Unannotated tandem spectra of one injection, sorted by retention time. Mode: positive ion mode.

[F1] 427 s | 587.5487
172.9599, 1; 184.8705, 1; 214.9490, 1; 233.8685, 1; 242.8373, 1;
519.2578, 11; 520.2607, 3; 521.2635, 1; 585.4597, 1; 585.5396, 2;
587.5471, 100

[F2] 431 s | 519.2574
104.9665, 2; 158.9345, 2; 184.8718, 3; 196.9818, 2; 517.3719, 3;
517.4594, 2; 519.2581, 100

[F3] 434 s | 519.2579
104.9643, 3; 172.9612, 2; 184.8685, 4; 252.8564, 2; 459.3741, 1;
516.4492, 2; 517.3704, 2; 519.2585, 100

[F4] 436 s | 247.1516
83.0304, 4; 107.0332, 14; 124.0611, 100; 125.0648, 5; 148.0639, 12;
165.0924, 7

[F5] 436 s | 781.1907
105.0415, 6; 116.1152, 3; 122.0707, 3; 156.9708, 3; 184.8682, 5;
198.9553, 4; 228.9693, 3; 519.2568, 3; 607.3782, 3; 777.4894, 3;
777.5588, 4; 779.5392, 5; 781.1908, 100

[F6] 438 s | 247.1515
107.0335, 6; 124.0610, 100; 148.0636, 26; 165.0934, 10

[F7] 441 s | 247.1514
107.0323, 10; 120.0536, 6; 124.0612, 100; 125.0629, 6; 148.0632, 23;
165.0922, 9

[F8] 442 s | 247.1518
83.0292, 5; 107.0318, 6; 124.0611, 100; 125.0663, 6; 148.0636, 25;
165.0925, 10

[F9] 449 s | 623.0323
172.9608, 6; 184.8671, 8; 214.9510, 6; 289.9336, 7; 291.9241, 5;
329.9470, 7; 331.9473, 17; 333.9406, 5; 353.9453, 7; 373.9663, 6;
393.9610, 24; 395.9629, 6; 413.9725, 16; 415.9672, 12; 455.9824, 31;
475.9891, 30; 477.9842, 33; 540.0048, 100; 541.0046, 13; 558.0167, 34;
620.4073, 6; 623.0311, 97

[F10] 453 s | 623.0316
172.9597, 6; 214.9489, 6; 247.9091, 6; 287.9416, 6; 311.9350, 8;
331.9476, 9; 333.9376, 8; 351.9543, 12; 373.9566, 7; 393.9641, 35;
413.9704, 17; 415.9724, 11; 455.9846, 15; 457.9794, 6; 475.9896, 24;
477.9807, 44; 478.9795, 6; 540.0039, 94; 541.0018, 8; 558.0149, 36;
621.4312, 7; 623.0311, 100

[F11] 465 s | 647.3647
64.9431, 1; 104.9641, 1; 158.9441, 1; 172.9567, 1; 175.0137, 1;
184.8712, 1; 200.9316, 1; 228.9683, 1; 240.9511, 2; 519.2649, 1;
644.6034, 1; 645.3445, 1; 645.4884, 1; 647.3641, 100

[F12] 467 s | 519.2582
80.9168, 2; 90.9465, 1; 104.9641, 2; 184.8693, 2; 186.9780, 1;
209.9241, 2; 252.8585, 3; 304.9665, 2; 517.3683, 6; 519.2587, 100

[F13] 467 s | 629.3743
90.9466, 5; 104.9650, 4; 158.9438, 6; 172.9611, 8; 184.8693, 10;
209.9267, 3; 240.9515, 6; 254.9701, 5; 255.2284, 3; 269.2321, 5;
283.2514, 5; 297.2640, 5; 455.2375, 3; 559.5182, 4; 626.5090, 3;
627.4833, 3; 627.5359, 10; 629.3713, 100

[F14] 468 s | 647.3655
64.9457, 2; 104.9638, 4; 158.9434, 5; 172.9604, 6; 175.0156, 2;
184.8700, 2; 186.9786, 4; 196.9769, 2; 200.9357, 2; 214.9502, 3;
240.9491, 3; 252.8596, 2; 254.9674, 4; 437.1828, 2; 608.4219, 16;
609.4271, 4; 610.4241, 2; 645.3448, 3; 645.5488, 4; 647.3652, 100

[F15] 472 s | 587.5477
90.9474, 2; 132.9626, 1; 158.9438, 1; 172.9593, 4; 184.8672, 2;
186.9761, 1; 200.9332, 1; 255.2195, 1; 437.1902, 1; 519.2584, 32;
520.2617, 8; 521.2675, 2; 585.4467, 2; 585.5158, 3; 587.5471, 100

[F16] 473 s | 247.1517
83.0297, 8; 107.0334, 10; 124.0613, 100; 148.0633, 16; 165.0921, 11

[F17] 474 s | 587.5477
104.9647, 3; 172.9597, 2; 184.8677, 2; 186.9749, 2; 418.2434, 2;
437.1856, 2; 474.3149, 3; 519.2582, 36; 520.2618, 15; 585.3362, 1;
585.4542, 6; 585.5321, 3; 587.5471, 100

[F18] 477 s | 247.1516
83.0295, 8; 107.0311, 9; 124.0611, 100; 125.0646, 7; 148.0644, 32;
165.0919, 13

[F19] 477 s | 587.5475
104.9654, 3; 172.9572, 2; 217.0666, 2; 519.2575, 35; 520.2611, 15;
521.2639, 4; 585.4453, 13; 585.5540, 2; 587.5473, 100

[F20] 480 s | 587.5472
104.9631, 3; 172.9576, 3; 184.8683, 2; 240.9482, 2; 437.1888, 2;
519.2590, 40; 520.2618, 14; 521.2702, 3; 585.4437, 14; 585.5314, 2;
587.5470, 100

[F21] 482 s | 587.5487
90.9459, 2; 104.9654, 4; 132.9619, 2; 158.9417, 2; 172.9587, 3;
176.9939, 2; 177.0268, 2; 186.9760, 2; 255.2190, 2; 519.2591, 36;
520.2599, 13; 521.2676, 2; 585.2995, 1; 585.4514, 9; 585.5326, 3;
587.5467, 100

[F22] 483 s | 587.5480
104.9647, 2; 172.9573, 4; 186.9749, 2; 200.9339, 2; 209.9279, 2;
255.1092, 2; 437.1960, 2; 519.2583, 40; 520.2601, 15; 521.2637, 4;
585.4503, 11; 585.5346, 5; 587.5467, 100

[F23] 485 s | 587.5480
158.9426, 3; 172.9584, 2; 186.9758, 3; 200.9344, 2; 226.9358, 2;
519.2595, 40; 520.2634, 16; 521.2577, 2; 585.4493, 13; 585.5307, 2;
587.5471, 100

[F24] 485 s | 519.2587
104.9633, 2; 123.0148, 2; 158.9400, 2; 184.8674, 2; 186.9751, 2;
517.2506, 2; 517.3759, 4; 519.2574, 100

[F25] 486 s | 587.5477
172.9605, 2; 519.2595, 34; 520.2609, 11; 521.2648, 4; 584.5336, 1;
585.4520, 16; 585.5320, 3; 587.5482, 100

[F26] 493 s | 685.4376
683.4240, 1; 685.4374, 100

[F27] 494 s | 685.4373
685.4368, 100

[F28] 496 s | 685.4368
685.4359, 100

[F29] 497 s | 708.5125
172.9586, 4; 439.1974, 17; 440.1982, 4; 495.2621, 100; 496.2660, 27;
497.2668, 8; 551.3262, 92; 552.3289, 42; 553.3306, 9; 607.3892, 83;
608.3928, 49; 609.3929, 10; 663.4514, 56; 664.4543, 31

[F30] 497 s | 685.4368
685.4365, 100

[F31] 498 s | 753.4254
88.0815, 14; 685.4366, 100; 686.4383, 50; 687.4449, 12

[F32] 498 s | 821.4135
685.4365, 100; 686.4387, 46; 687.4434, 12

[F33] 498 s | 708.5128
439.1996, 18; 440.2054, 6; 495.2614, 88; 496.2644, 28; 497.2690, 6;
551.3267, 100; 552.3295, 38; 553.3334, 6; 607.3902, 78; 608.3935, 35;
609.4036, 7; 663.4552, 48; 664.4576, 33; 665.4662, 6

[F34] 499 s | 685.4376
685.4376, 100

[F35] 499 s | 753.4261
88.0818, 15; 685.4370, 100; 686.4406, 53; 687.4428, 12

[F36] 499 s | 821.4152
685.4377, 100; 686.4419, 47; 687.4454, 11

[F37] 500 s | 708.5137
439.1971, 18; 440.1968, 5; 495.2629, 97; 496.2665, 29; 551.3281, 100;
552.3299, 35; 553.3323, 10; 607.3912, 73; 608.3925, 39; 609.3967, 6;
663.4540, 47; 664.4549, 30; 665.4521, 6

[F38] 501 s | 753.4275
88.0818, 14; 685.4382, 100; 686.4411, 48; 687.4470, 12

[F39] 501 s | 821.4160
685.4379, 100; 686.4424, 50; 687.4463, 12

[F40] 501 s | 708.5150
439.1974, 26; 440.2050, 5; 495.2628, 100; 496.2656, 32; 497.2682, 8;
551.3260, 96; 552.3311, 42; 553.3353, 5; 607.3895, 94; 608.3922, 38;
609.4050, 8; 663.4545, 64; 664.4550, 36; 665.4582, 6

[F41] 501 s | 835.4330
173.0577, 4; 685.4370, 100; 686.4406, 46; 687.4440, 12

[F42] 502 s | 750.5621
88.0822, 12; 685.4382, 100; 686.4404, 33; 687.4426, 7

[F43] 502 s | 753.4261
88.0817, 10; 685.4362, 100; 686.4409, 50; 687.4417, 11

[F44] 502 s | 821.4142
685.4368, 100; 686.4402, 48; 687.4437, 11

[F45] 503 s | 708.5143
439.1995, 21; 440.1974, 5; 495.2640, 95; 496.2657, 28; 497.2726, 5;
551.3268, 100; 552.3287, 32; 553.3303, 7; 607.3915, 76; 608.3934, 39;
609.4006, 9; 663.4561, 46; 664.4602, 32; 665.4651, 7

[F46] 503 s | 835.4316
685.4376, 100; 686.4406, 49; 687.4446, 11

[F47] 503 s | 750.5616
88.0818, 11; 685.4376, 100; 686.4403, 31; 687.4463, 7

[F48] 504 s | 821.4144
685.4371, 100; 686.4404, 54; 687.4444, 11

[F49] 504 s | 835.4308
173.0574, 4; 685.4374, 100; 686.4395, 50; 687.4438, 12

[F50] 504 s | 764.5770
101.0424, 19; 102.0991, 80; 103.1030, 10; 685.4376, 100; 686.4401, 31;
687.4412, 8

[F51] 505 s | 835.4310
685.4374, 100; 686.4410, 51; 687.4443, 11

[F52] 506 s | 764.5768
101.0426, 18; 102.0993, 74; 685.4373, 100; 686.4397, 29; 687.4472, 5

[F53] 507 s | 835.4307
685.4384, 100; 686.4401, 49; 687.4482, 12

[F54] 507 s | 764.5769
101.0424, 16; 102.0990, 70; 103.1042, 5; 685.4373, 100; 686.4393, 30;
687.4475, 6

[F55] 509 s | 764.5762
101.0422, 27; 102.0992, 75; 103.1021, 7; 685.4366, 100; 686.4408, 30;
687.4467, 5

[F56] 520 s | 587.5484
90.9454, 3; 104.9632, 2; 158.9397, 2; 172.9585, 3; 214.9522, 2;
226.9385, 2; 371.1574, 2; 373.1629, 2; 519.2578, 37; 520.2620, 16;
521.2734, 4; 584.5197, 2; 585.5339, 14; 587.5487, 100

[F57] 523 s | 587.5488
90.9466, 3; 104.9640, 2; 156.9668, 2; 158.9419, 4; 172.9629, 2;
186.9768, 2; 519.2589, 47; 520.2619, 14; 585.3170, 2; 585.4407, 2;
585.5326, 21; 587.5489, 100

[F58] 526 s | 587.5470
104.9619, 2; 172.9580, 3; 195.0804, 2; 196.9714, 3; 519.2592, 46;
520.2607, 18; 521.2614, 3; 585.3433, 2; 585.5314, 19; 587.5477, 100

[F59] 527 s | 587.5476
90.9471, 3; 158.9423, 3; 172.9589, 2; 196.9733, 2; 519.2561, 45;
520.2617, 13; 521.2644, 4; 585.4605, 2; 585.5320, 24; 587.5471, 100

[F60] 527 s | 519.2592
90.9459, 2; 104.9631, 3; 177.0246, 2; 196.9740, 3; 209.9302, 2;
237.0982, 2; 275.0713, 2; 516.3824, 2; 517.3120, 2; 517.3682, 4;
519.2571, 100

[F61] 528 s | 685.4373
685.4371, 100

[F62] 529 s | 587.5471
90.9461, 2; 172.9608, 5; 196.9753, 2; 209.9263, 2; 295.1349, 2;
519.2602, 39; 520.2590, 16; 521.2700, 4; 561.9131, 2; 585.3524, 2;
585.4774, 2; 585.5316, 16; 587.5463, 100

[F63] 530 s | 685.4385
685.4381, 100

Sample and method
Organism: Propionibacterium sp.
Mass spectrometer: impact HD
Material: culture extract of skin isolate
Medium: TSB
Setting: human skin isolate
Extract: SPE HLB, 100% MeOH elution
Dataset: Human Skin Microbiome Isolates
Keywords: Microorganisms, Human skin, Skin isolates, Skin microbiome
